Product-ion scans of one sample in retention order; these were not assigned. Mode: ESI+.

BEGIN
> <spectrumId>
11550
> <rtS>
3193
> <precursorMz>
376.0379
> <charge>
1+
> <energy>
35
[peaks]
307.908(999)
309.001(46)
END

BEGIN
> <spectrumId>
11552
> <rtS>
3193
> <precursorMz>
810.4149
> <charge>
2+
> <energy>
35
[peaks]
665.985(138)
679.949(530)
722.514(143)
727.622(60)
736.465(999)
787.802(154)
788.453(57)
793.135(82)
801.719(66)
994.380(60)
1065.372(116)
1164.398(245)
1165.603(72)
1221.465(119)
1222.586(43)
END

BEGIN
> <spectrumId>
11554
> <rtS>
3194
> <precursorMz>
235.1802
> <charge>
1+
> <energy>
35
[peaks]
86.043(999)
87.085(47)
END

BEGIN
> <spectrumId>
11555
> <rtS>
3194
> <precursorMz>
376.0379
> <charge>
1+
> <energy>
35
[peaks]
307.916(999)
308.968(56)
END

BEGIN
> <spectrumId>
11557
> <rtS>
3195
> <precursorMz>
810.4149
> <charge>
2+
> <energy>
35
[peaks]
308.114(32)
665.984(140)
679.951(552)
722.562(142)
727.601(51)
736.469(999)
787.866(118)
788.506(60)
793.244(81)
801.695(71)
994.339(61)
1065.432(104)
1164.501(247)
1165.572(87)
1221.540(116)
1222.548(33)
END

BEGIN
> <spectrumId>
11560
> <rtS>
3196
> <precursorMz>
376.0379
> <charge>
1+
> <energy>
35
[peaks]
307.894(999)
309.042(65)
END

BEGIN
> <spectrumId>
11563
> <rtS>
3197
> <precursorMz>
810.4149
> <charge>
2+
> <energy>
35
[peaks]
665.959(151)
679.725(439)
680.460(129)
722.617(135)
727.863(39)
736.446(999)
787.947(188)
793.143(94)
801.685(68)
994.317(49)
1065.413(108)
1164.454(260)
1165.573(67)
1221.532(94)
END

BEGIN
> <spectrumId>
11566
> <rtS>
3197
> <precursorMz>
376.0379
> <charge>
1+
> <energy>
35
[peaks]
307.918(999)
308.998(49)
END

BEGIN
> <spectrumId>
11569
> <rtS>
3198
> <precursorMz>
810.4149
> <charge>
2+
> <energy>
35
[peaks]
308.134(36)
665.949(143)
679.940(544)
722.420(158)
727.719(43)
736.448(999)
787.948(179)
793.209(87)
801.619(80)
994.286(50)
1065.401(95)
1066.548(31)
1164.490(228)
1165.596(70)
1221.450(101)
1222.516(46)
END

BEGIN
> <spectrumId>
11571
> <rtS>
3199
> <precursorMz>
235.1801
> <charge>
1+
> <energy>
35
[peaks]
86.000(999)
87.099(60)
END

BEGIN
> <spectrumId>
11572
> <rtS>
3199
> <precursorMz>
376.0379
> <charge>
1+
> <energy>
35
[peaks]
307.948(999)
308.990(36)
END

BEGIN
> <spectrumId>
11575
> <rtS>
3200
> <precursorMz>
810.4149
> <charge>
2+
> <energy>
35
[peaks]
665.786(110)
666.455(38)
679.786(397)
680.391(104)
722.382(105)
723.018(37)
727.661(37)
736.439(999)
788.100(146)
792.843(35)
793.514(53)
801.662(58)
994.349(49)
1065.491(117)
1164.500(231)
1165.589(67)
1221.420(105)
END

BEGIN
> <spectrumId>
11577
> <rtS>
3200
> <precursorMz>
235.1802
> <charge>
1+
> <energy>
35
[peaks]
86.003(999)
87.027(53)
END

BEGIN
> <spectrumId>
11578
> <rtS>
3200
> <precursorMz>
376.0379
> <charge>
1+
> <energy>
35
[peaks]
307.925(999)
308.950(58)
END

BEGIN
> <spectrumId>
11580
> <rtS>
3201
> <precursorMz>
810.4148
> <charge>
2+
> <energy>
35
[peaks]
665.992(158)
679.972(567)
722.558(140)
736.487(999)
788.048(199)
793.322(84)
801.707(80)
994.422(45)
1065.470(90)
1066.417(33)
1164.531(250)
1165.615(63)
1221.462(126)
1222.641(40)
END

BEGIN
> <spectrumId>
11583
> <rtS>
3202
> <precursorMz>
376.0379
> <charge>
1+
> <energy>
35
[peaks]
307.930(999)
308.915(48)
END

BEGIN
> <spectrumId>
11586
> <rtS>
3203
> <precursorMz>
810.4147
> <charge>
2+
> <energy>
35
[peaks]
666.015(153)
679.783(390)
680.410(103)
722.536(133)
727.908(53)
736.436(999)
787.988(175)
793.225(80)
801.670(59)
994.413(46)
1065.440(102)
1066.452(32)
1164.564(219)
1165.579(56)
1221.503(94)
1222.627(37)
END

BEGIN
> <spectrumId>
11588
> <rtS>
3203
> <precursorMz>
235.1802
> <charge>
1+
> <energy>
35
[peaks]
85.979(999)
87.032(51)
END

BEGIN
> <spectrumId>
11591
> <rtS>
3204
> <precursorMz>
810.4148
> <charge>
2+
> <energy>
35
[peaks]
665.962(127)
679.887(557)
722.588(142)
727.661(44)
736.459(999)
787.774(136)
788.449(44)
793.489(88)
801.607(83)
994.439(46)
1065.362(99)
1164.481(206)
1165.596(64)
1221.548(106)
1222.540(30)
END

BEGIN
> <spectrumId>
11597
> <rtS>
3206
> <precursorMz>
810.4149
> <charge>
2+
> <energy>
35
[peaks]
665.808(108)
666.421(41)
679.797(417)
680.428(130)
722.592(123)
727.959(30)
736.449(999)
788.013(167)
793.263(88)
801.632(62)
994.466(59)
1065.457(95)
1164.414(233)
1165.471(77)
1221.550(120)
1222.636(40)
END

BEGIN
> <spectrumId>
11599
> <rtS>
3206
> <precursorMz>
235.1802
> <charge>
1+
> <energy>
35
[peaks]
86.045(999)
87.006(52)
END

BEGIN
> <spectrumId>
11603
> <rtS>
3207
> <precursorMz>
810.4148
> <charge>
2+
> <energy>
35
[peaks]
308.208(31)
665.994(148)
679.802(440)
680.419(128)
722.544(120)
727.720(68)
736.477(999)
787.778(150)
788.498(58)
793.433(60)
801.651(65)
994.450(57)
1065.364(102)
1066.591(31)
1164.454(265)
1165.516(67)
1221.482(114)
1222.611(45)
END

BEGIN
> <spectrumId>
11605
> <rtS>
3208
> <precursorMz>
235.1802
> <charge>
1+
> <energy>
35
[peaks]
86.015(999)
87.111(55)
END

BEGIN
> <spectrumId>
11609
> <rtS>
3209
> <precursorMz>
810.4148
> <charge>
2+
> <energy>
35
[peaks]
666.020(152)
679.950(521)
722.605(144)
727.845(51)
736.467(999)
787.842(141)
792.761(52)
793.441(50)
801.950(49)
994.421(40)
1065.423(100)
1164.447(206)
1165.540(62)
1221.495(99)
1222.630(36)
END

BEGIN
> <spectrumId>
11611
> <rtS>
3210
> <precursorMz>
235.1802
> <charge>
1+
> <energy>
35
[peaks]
86.040(999)
87.011(52)
END

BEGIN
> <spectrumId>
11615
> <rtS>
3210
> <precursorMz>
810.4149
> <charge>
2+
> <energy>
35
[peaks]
666.002(140)
679.779(480)
680.404(117)
722.550(141)
727.627(56)
736.471(999)
788.123(169)
792.862(51)
793.504(47)
801.849(58)
994.293(54)
1065.425(108)
1164.459(256)
1165.606(68)
1221.515(110)
1222.503(32)
END

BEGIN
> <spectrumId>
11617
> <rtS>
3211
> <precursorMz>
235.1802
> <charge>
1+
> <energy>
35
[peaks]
85.987(999)
87.061(55)
END

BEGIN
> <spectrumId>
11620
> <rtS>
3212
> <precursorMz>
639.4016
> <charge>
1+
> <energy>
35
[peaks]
383.294(34)
441.367(46)
475.333(73)
489.294(80)
533.388(105)
547.298(200)
581.326(999)
END

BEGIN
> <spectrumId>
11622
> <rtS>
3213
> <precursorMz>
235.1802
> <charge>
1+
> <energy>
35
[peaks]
86.036(999)
87.061(60)
END

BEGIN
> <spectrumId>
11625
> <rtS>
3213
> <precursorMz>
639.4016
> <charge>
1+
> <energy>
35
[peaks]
441.324(50)
475.400(72)
489.352(70)
533.365(112)
547.356(197)
581.369(999)
621.403(31)
END

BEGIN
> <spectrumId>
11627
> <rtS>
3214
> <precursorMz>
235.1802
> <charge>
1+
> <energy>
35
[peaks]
86.056(999)
87.057(52)
END

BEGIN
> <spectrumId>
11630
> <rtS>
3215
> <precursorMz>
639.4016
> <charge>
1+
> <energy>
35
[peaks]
383.303(35)
441.315(48)
475.280(63)
489.335(77)
490.459(31)
533.326(127)
534.440(39)
547.349(242)
548.391(69)
581.378(999)
582.384(347)
END

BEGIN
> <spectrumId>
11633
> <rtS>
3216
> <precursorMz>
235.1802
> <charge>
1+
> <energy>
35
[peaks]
86.036(999)
87.090(48)
END

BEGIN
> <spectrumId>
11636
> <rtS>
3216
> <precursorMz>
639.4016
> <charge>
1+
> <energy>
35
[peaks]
383.266(31)
441.261(44)
475.360(62)
489.353(74)
533.359(124)
534.361(35)
547.374(215)
548.452(53)
581.362(999)
582.352(350)
END

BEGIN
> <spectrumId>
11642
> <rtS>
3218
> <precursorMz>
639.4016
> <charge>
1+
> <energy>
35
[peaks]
383.246(30)
441.258(49)
475.301(72)
489.384(77)
490.494(31)
533.350(124)
534.355(36)
547.405(220)
548.407(62)
581.381(999)
582.420(350)
END

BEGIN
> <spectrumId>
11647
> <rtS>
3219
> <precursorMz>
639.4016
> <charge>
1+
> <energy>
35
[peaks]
383.223(34)
441.331(49)
475.281(64)
489.319(77)
533.346(132)
534.415(35)
547.332(207)
548.473(67)
581.368(999)
582.379(357)
621.347(35)
END

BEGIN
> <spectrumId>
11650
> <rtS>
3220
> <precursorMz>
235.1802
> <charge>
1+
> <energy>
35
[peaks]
86.036(999)
87.053(53)
END

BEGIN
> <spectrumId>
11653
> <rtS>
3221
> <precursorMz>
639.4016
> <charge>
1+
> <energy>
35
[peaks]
383.299(30)
441.285(58)
475.317(75)
489.306(79)
533.377(130)
534.453(37)
547.431(229)
548.503(55)
581.324(999)
582.418(356)
END

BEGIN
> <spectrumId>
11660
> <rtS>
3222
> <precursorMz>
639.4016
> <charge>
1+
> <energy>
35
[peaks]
383.340(34)
441.390(49)
475.300(78)
489.415(82)
533.447(119)
547.365(201)
581.338(999)
621.438(33)
END

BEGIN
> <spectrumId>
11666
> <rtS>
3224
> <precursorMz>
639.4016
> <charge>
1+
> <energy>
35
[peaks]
383.212(33)
441.293(44)
475.432(74)
489.316(70)
533.336(115)
547.368(197)
581.388(999)
621.347(33)
END

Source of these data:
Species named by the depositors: Cucurbita maxima
Mass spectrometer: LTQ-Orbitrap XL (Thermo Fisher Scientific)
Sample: tissue: fruit; organism: Cucurbita maxima; treatment: boiled; isolate: KDRI2022_SE67_CM0001
Project: LC-MS analysis of boiled squash
Repository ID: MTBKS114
